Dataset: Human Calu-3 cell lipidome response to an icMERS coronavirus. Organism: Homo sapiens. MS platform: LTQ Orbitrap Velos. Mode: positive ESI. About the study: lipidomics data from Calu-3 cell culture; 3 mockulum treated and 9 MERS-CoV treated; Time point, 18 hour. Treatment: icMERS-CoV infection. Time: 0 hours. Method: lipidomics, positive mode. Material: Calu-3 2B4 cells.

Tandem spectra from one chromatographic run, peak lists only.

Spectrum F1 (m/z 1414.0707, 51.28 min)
706.688/100%
707.586/100%
708.549/20%
720.634/13%
721.621/16%
889.663/5%
890.660/8%
1354.061/4%

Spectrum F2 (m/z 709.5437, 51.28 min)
184.073/100%
185.077/35%
186.077/26%

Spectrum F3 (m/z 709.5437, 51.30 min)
184.051/100%
185.042/37%
186.024/23%

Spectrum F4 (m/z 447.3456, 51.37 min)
85.046/18%
99.023/16%
141.066/75%
148.973/5%
289.099/100%
307.172/31%

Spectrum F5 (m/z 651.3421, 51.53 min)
277.347/11%
295.304/79%
322.033/42%
341.415/8%
633.275/10%
634.318/100%

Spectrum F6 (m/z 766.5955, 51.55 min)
184.014/9%
623.588/7%
624.596/13%
625.593/100%
707.560/22%
708.627/15%

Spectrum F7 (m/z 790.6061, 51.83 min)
184.038/10%
605.613/28%
649.612/11%
692.551/4%
731.743/4%
732.651/100%

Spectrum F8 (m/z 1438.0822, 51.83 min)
706.644/95%
720.662/15%
732.061/5%
732.688/100%
746.653/14%
889.743/6%
915.719/7%
1379.108/6%

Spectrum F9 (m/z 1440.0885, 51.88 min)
706.632/84%
707.593/87%
708.576/15%
720.631/12%
721.623/14%
732.646/90%
733.595/100%
734.574/19%
746.627/11%
747.625/15%
889.653/4%
890.648/6%
915.647/4%
916.653/7%
1380.152/7%

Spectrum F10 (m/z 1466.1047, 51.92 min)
732.633/75%
733.633/100%
734.612/37%
746.636/11%
747.632/16%
748.616/5%
916.759/6%
1407.071/4%

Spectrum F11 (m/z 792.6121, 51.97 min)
184.008/9%
607.665/7%
609.624/11%
651.589/5%
733.558/71%
734.652/100%

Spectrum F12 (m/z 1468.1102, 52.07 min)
125.000/6%
184.073/100%
185.077/21%
186.077/11%
